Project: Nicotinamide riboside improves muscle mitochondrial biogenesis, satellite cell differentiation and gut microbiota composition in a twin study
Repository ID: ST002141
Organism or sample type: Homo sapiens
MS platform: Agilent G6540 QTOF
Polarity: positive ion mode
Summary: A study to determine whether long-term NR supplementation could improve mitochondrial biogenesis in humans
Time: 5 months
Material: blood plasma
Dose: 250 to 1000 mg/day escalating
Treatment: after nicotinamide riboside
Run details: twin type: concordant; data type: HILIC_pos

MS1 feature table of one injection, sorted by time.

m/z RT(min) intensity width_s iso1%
977.560 2.17 1.9e3 4 58
600.468 2.17 1.2e3 119 -
357.688 2.17 1.1e3 4 42
337.276 2.17 7.1e2 6 -
567.183 2.17 6.0e2 4 -
999.539 2.17 4.9e2 3 -
577.210 2.17 4.4e2 4 -
234.097 2.17 4.1e2 6 -
408.329 2.17 4.1e2 5 -
178.160 2.17 3.8e2 4 -
697.339 2.18 1.5e3 5 41
931.579 2.18 1.3e3 3 -
337.143 2.18 9.9e2 6 -
242.224 2.18 4.7e2 5 -
569.181 2.18 4.4e2 4 -
498.325 2.18 4.2e2 3 -
538.229 2.18 3.9e2 6 -
210.159 2.19 7.5e2 7 -
953.560 2.19 6.6e2 4 84
312.154 2.19 6.1e2 6 -
226.180 2.20 8.4e2 12 -
318.182 2.20 6.1e2 4 -
144.103 2.20 4.5e2 9 -
245.186 2.21 1.5e3 4 -
351.330 2.21 7.2e2 4 -
230.139 2.21 5.7e2 4 -
907.576 2.21 5.2e2 2 -
171.149 2.21 5.1e2 13 -
629.503 2.21 4.8e2 16 -
111.055 2.21 4.4e2 8 -
664.457 2.22 1.3e3 57 -
396.357 2.22 4.3e2 15 -
498.258 2.23 1.5e3 5 33
425.368 2.23 9.8e2 8 -
224.130 2.23 7.1e2 3 -
285.299 2.23 6.2e2 18 -
154.097 2.23 5.6e2 5 -
272.232 2.23 5.2e2 18 -
484.400 2.23 4.0e2 4 -
206.189 2.23 4.0e2 8 -
199.181 2.23 3.8e2 13 -
200.139 2.24 9.6e2 6 -
234.096 2.24 4.2e2 6 -
271.093 2.26 1.1e3 4 -
452.278 2.27 1.4e3 4 29
474.258 2.27 8.5e2 4 -
242.221 2.27 7.6e2 23 -
195.187 2.27 5.6e2 7 -
193.142 2.27 4.9e2 7 -
319.284 2.27 4.5e2 28 -
518.322 2.27 4.2e2 20 -
372.273 2.27 4.1e2 3 -
174.124 2.27 4.0e2 10 -
153.138 2.27 4.0e2 8 -
227.175 2.28 1.3e3 3 -
90.091 2.28 8.9e2 6 -
680.341 2.28 7.8e2 5 -
312.160 2.28 4.9e2 6 -
283.174 2.28 4.2e2 7 -
299.139 2.29 2.0e3 5 28
311.313 2.29 1.0e3 27 -
138.055 2.29 8.8e2 4 -
316.321 2.29 5.4e2 14 -
156.113 2.29 4.2e2 15 -
114.091 2.30 6.1e2 19 -
223.217 2.30 5.7e2 4 -
340.349 2.30 5.0e2 18 -
296.148 2.31 8.1e2 3 -
628.499 2.31 7.7e2 16 -
234.219 2.32 6.4e2 13 -
109.076 2.32 6.2e2 11 -
688.519 2.32 6.1e2 7 -
229.197 2.32 6.1e2 13 -
251.187 2.32 6.1e2 6 -
346.132 2.32 3.9e2 10 -
199.130 2.33 7.4e2 9 -
466.299 2.33 6.3e2 6 -
310.164 2.33 5.4e2 5 -
116.081 2.34 7.1e2 4 -
708.496 2.34 4.8e2 10 -
325.199 2.34 4.6e2 4 -
214.182 2.35 5.0e2 4 -
309.300 2.35 4.5e2 12 -
162.130 2.35 4.1e2 4 -
158.964 2.35 4.0e2 17 -
187.108 2.36 3.9e2 7 -
707.491 2.37 7.1e2 32 -
213.196 2.37 5.5e2 14 -
440.383 2.37 5.3e2 15 -
251.151 2.38 6.4e2 7 -
262.252 2.39 5.7e2 6 -
290.286 2.39 3.9e2 5 -
114.055 2.40 1.3e3 5 -
288.230 2.40 4.8e2 7 -
483.408 2.41 1.4e3 104 -
333.299 2.41 6.7e2 12 -
145.075 2.41 5.1e2 5 -
147.983 2.41 3.9e2 14 -
364.341 2.42 1.7e3 109 -
155.081 2.42 7.6e2 4 -
388.257 2.42 7.5e2 7 -
518.203 2.42 6.4e2 4 -
299.234 2.43 5.6e2 5 -
208.170 2.44 5.6e2 3 -
162.127 2.44 4.6e2 12 -
665.460 2.44 4.1e2 13 -
244.193 2.45 9.4e2 4 -
541.451 2.45 5.9e2 23 -
155.117 2.46 4.5e2 5 -
337.316 2.46 4.3e2 16 -
675.675 2.46 3.9e2 34 -
326.145 2.47 6.3e2 3 -
585.476 2.47 4.5e2 46 -
385.348 2.47 4.2e2 7 -
157.170 2.48 7.2e2 11 -
365.344 2.48 5.8e2 9 -
300.201 2.48 4.1e2 7 -
198.158 2.48 4.1e2 7 -
199.126 2.50 6.8e2 5 -
312.158 2.50 5.8e2 23 -
322.285 2.51 7.1e2 33 -
199.131 2.51 7.0e2 25 -
378.333 2.51 6.6e2 7 -
226.178 2.51 6.4e2 17 -
257.222 2.51 6.1e2 54 -
283.175 2.51 5.4e2 12 -
448.303 2.51 4.7e2 5 -
484.401 2.51 3.9e2 8 -
285.297 2.52 6.7e2 12 -
308.295 2.54 1.8e3 56 -
119.089 2.54 5.2e2 27 -
454.373 2.54 4.5e2 9 -
300.204 2.54 4.3e2 8 -
123.055 2.54 4.1e2 25 -
806.567 2.54 4.0e2 5 -
377.325 2.55 1.1e3 10 -
260.149 2.55 9.1e2 2 -
203.064 2.55 6.3e2 6 -
406.328 2.55 4.1e2 21 -
74.096 2.55 4.0e2 4 -
279.170 2.56 1.1e3 5 -
114.055 2.56 1.1e3 3 -
239.149 2.56 1.0e3 40 -
210.160 2.56 8.8e2 5 -
337.142 2.56 8.5e2 42 -
364.306 2.56 4.9e2 8 -
243.288 2.57 9.5e2 48 -
382.379 2.57 8.9e2 12 -
300.042 2.57 5.5e2 4 -
145.076 2.57 5.4e2 5 -
161.136 2.57 4.8e2 7 -
259.014 2.58 9.8e2 6 -
469.392 2.58 7.5e2 13 -
386.124 2.58 7.0e2 4 -
237.231 2.58 6.5e2 16 -
105.042 2.58 5.6e2 8 -
141.103 2.58 4.6e2 3 -
114.127 2.58 4.5e2 5 -
457.160 2.58 4.4e2 8 -
302.197 2.59 9.4e2 3 -
178.090 2.59 8.8e2 6 -
381.342 2.59 8.8e2 5 -
266.175 2.59 5.0e2 7 -
330.099 2.59 4.3e2 29 -
334.139 2.59 4.0e2 19 -
341.134 2.59 3.9e2 8 -
346.131 2.59 3.8e2 15 -
190.050 2.60 1.4e3 4 -
122.081 2.60 1.3e3 6 -
282.277 2.60 8.8e2 7 -
364.143 2.60 5.8e2 11 -
347.314 2.60 5.7e2 4 -
153.139 2.60 4.2e2 15 -
394.318 2.60 3.9e2 5 -
410.348 2.60 3.9e2 7 -
211.143 2.60 3.8e2 12 -
285.300 2.61 6.1e2 4 -
234.222 2.61 5.5e2 20 -
197.129 2.61 4.9e2 6 -
408.178 2.61 4.6e2 6 -
111.055 2.61 4.5e2 7 -
203.062 2.62 6.0e2 10 -
289.293 2.62 5.8e2 10 -
316.321 2.62 5.4e2 14 -
759.575 2.62 4.5e2 15 -
312.327 2.63 9.6e2 17 -
336.316 2.63 9.0e2 10 -
129.102 2.63 7.7e2 3 -
158.963 2.63 7.5e2 34 -
172.134 2.63 5.1e2 6 -
195.147 2.63 4.6e2 4 -
313.329 2.63 3.9e2 7 -
746.562 2.65 4.2e2 15 -
62.929 2.65 4.0e2 8 -
209.103 2.66 1.6e3 4 -
224.131 2.66 4.4e2 10 -
244.262 2.67 4.3e2 5 -
212.144 2.68 1.2e3 48 -
231.085 2.68 1.2e3 4 -
359.125 2.68 8.0e2 15 -
193.143 2.68 6.1e2 20 -
189.122 2.68 5.1e2 5 -
172.100 2.68 4.7e2 4 -
157.133 2.69 7.0e2 16 -
171.148 2.69 6.5e2 7 -
156.114 2.69 3.9e2 6 -
454.379 2.70 4.0e2 10 -
347.313 2.70 3.9e2 4 -
299.140 2.71 1.7e3 5 -
395.357 2.71 1.3e3 61 -
227.173 2.71 1.2e3 22 -
111.091 2.71 6.7e2 7 -
262.254 2.71 5.7e2 9 -
398.372 2.71 4.0e2 16 -
513.419 2.72 8.9e2 16 -
322.288 2.72 8.0e2 12 -
541.448 2.72 7.7e2 27 -
266.223 2.72 7.5e2 17 -
351.332 2.72 6.8e2 6 -
276.195 2.73 1.1e3 6 -
122.054 2.73 1.1e3 16 -
682.352 2.73 1.1e3 7 45
381.337 2.73 5.8e2 6 -
181.169 2.73 5.5e2 27 -
126.110 2.73 3.9e2 13 -
660.375 2.74 1.1e3 6 40
199.128 2.74 6.0e2 8 -
229.197 2.74 5.7e2 12 -
372.273 2.74 5.0e2 24 -
484.346 2.74 4.2e2 6 -
703.539 2.74 4.1e2 20 -
557.444 2.75 7.3e2 24 -
192.102 2.75 5.7e2 4 -
566.570 2.75 5.1e2 23 -
497.424 2.76 7.0e2 35 -
340.352 2.76 3.9e2 10 -
144.101 2.77 6.3e2 4 -
710.199 2.77 4.7e2 4 -
266.173 2.77 4.4e2 13 -
251.183 2.77 4.2e2 8 -
265.116 2.77 4.2e2 10 -
318.191 2.78 7.8e2 4 -
203.065 2.78 6.1e2 4 -
628.496 2.78 5.4e2 2 -
759.576 2.78 4.7e2 15 -
354.343 2.78 4.0e2 4 -
363.310 2.79 7.4e2 21 -
358.093 2.80 7.8e2 14 -
243.207 2.80 7.0e2 9 -
226.181 2.80 6.0e2 6 -
243.134 2.80 5.5e2 16 -
651.533 2.80 4.8e2 5 -
289.292 2.80 4.5e2 4 -
385.351 2.80 4.3e2 39 -
199.179 2.80 4.3e2 13 -
422.352 2.80 3.9e2 4 -
364.197 2.81 8.9e2 7 35
274.015 2.81 4.3e2 6 -
556.442 2.82 1.7e3 155 -
158.118 2.82 1.6e3 4 -
428.384 2.82 6.7e2 13 -
213.196 2.82 5.3e2 27 -
251.152 2.82 5.2e2 4 -
262.253 2.82 3.8e2 8 -
909.544 2.83 9.2e2 6 51
625.519 2.83 6.6e2 6 53
365.345 2.83 4.6e2 4 -
931.528 2.83 3.8e2 8 -
62.929 2.83 3.8e2 3 -
627.535 2.84 1.7e3 6 64
167.118 2.84 4.4e2 5 -
237.233 2.85 5.1e2 6 -
410.348 2.85 4.5e2 7 -
147.054 2.85 4.2e2 7 -
288.229 2.85 3.9e2 9 -
255.205 2.86 5.9e2 10 -
907.529 2.86 5.8e2 4 -
114.055 2.87 1.2e3 18 -
229.199 2.87 6.8e2 23 -
356.079 2.87 4.8e2 9 -
112.039 2.87 3.8e2 5 -
280.237 2.88 6.1e2 4 -
365.343 2.88 5.3e2 5 -
180.102 2.89 1.4e3 6 -
226.179 2.89 8.5e2 8 -
272.233 2.89 5.9e2 16 -
210.160 2.89 5.1e2 12 -
277.198 2.89 4.7e2 9 -
181.134 2.90 8.2e2 7 -
623.504 2.90 6.0e2 5 -
364.308 2.90 5.5e2 9 -
227.175 2.91 1.0e3 12 -
243.288 2.91 9.6e2 20 -
396.359 2.91 3.9e2 12 -
172.134 2.91 3.9e2 9 -
143.118 2.92 1.1e3 43 -
469.392 2.92 8.0e2 38 -
166.087 2.92 8.0e2 7 -
351.329 2.92 6.3e2 5 -
162.128 2.92 6.1e2 6 -
80.947 2.92 5.2e2 5 -
905.510 2.92 5.0e2 4 -
377.326 2.93 1.3e3 60 -
226.159 2.93 1.3e3 59 -
453.399 2.93 7.9e2 48 -
142.097 2.93 6.2e2 15 -
520.342 2.93 5.6e2 3 -
141.102 2.93 4.0e2 8 -
498.407 2.93 4.0e2 6 -
334.135 2.93 3.9e2 4 -
145.134 2.94 5.5e2 7 -
408.332 2.94 5.0e2 7 -
381.341 2.94 4.6e2 15 -
883.530 2.94 3.9e2 4 -
194.118 2.95 1.9e3 92 -
599.504 2.95 1.3e3 6 -
881.516 2.95 7.3e2 6 -
109.076 2.95 5.6e2 37 -
385.346 2.95 4.6e2 5 -
365.346 2.95 4.2e2 23 -
227.170 2.96 1.2e3 9 -
702.535 2.96 6.8e2 42 -
422.343 2.96 5.0e2 5 -
659.514 2.96 4.2e2 21 -
311.316 2.97 1.1e3 6 -
378.325 2.97 8.2e2 57 -
309.299 2.97 5.3e2 21 -
198.157 2.97 4.3e2 15 -
708.497 2.98 4.8e2 11 -
157.170 2.98 4.0e2 21 -
372.274 2.99 5.4e2 7 -
222.111 2.99 4.6e2 9 -
454.374 2.99 4.3e2 7 -
119.089 3.00 6.5e2 18 -
89.060 3.00 4.2e2 4 -
406.201 3.00 4.0e2 6 -
123.055 3.00 3.8e2 5 -
286.139 3.01 6.4e2 6 -
289.293 3.02 6.0e2 9 -
231.171 3.03 6.6e2 9 -
114.091 3.03 5.6e2 20 -
319.285 3.03 4.7e2 16 -
210.160 3.03 4.0e2 7 -
285.297 3.04 1.0e3 9 -
391.283 3.04 6.6e2 14 -
585.473 3.04 4.0e2 12 -
142.097 3.05 7.1e2 6 -
316.318 3.05 7.0e2 5 -
237.232 3.05 5.3e2 24 -
129.102 3.06 9.6e2 15 -
214.181 3.06 5.5e2 7 -
429.337 3.06 4.6e2 4 -
180.102 3.06 3.9e2 8 -
409.371 3.07 9.7e2 15 -
710.204 3.07 5.7e2 6 -
603.533 3.07 4.5e2 6 -
150.114 3.08 6.0e2 5 -
197.129 3.08 5.6e2 7 -
280.239 3.08 5.5e2 8 -
601.520 3.08 5.2e2 6 -
243.207 3.08 4.9e2 20 -
244.193 3.09 1.4e3 13 -
333.301 3.09 8.1e2 22 -
665.464 3.09 4.6e2 3 -
111.055 3.09 4.5e2 7 -
111.091 3.09 4.4e2 16 -
153.138 3.09 4.4e2 7 -
280.236 3.09 4.0e2 5 -
282.279 3.10 7.9e2 13 -
322.283 3.10 6.5e2 6 -
601.514 3.10 6.4e2 7 -
156.114 3.10 6.0e2 7 -
251.185 3.10 5.0e2 4 -
359.128 3.10 4.8e2 4 -
679.509 3.10 4.8e2 16 -
262.253 3.10 4.5e2 23 -
396.332 3.10 4.1e2 5 -
628.499 3.11 6.3e2 20 -
174.125 3.11 5.7e2 18 -
136.050 3.11 4.8e2 7 -
199.125 3.11 4.3e2 5 -
199.130 3.12 9.4e2 13 -
168.123 3.12 7.4e2 45 -
363.311 3.12 6.2e2 10 -
122.052 3.12 4.6e2 7 -
132.102 3.13 1.9e3 15 -
86.909 3.13 1.6e3 5 -
336.314 3.13 9.0e2 27 -
601.472 3.13 7.2e2 13 -
195.185 3.13 5.9e2 16 -
398.376 3.13 4.2e2 3 -
123.055 3.13 3.9e2 6 -
125.938 3.14 1.1e3 4 -
285.300 3.14 6.3e2 11 -
227.174 3.15 1.2e3 13 -
359.123 3.15 6.5e2 6 -
428.384 3.15 6.2e2 21 -
290.282 3.15 5.6e2 3 -
520.338 3.15 4.3e2 12 -
319.284 3.15 4.0e2 7 -
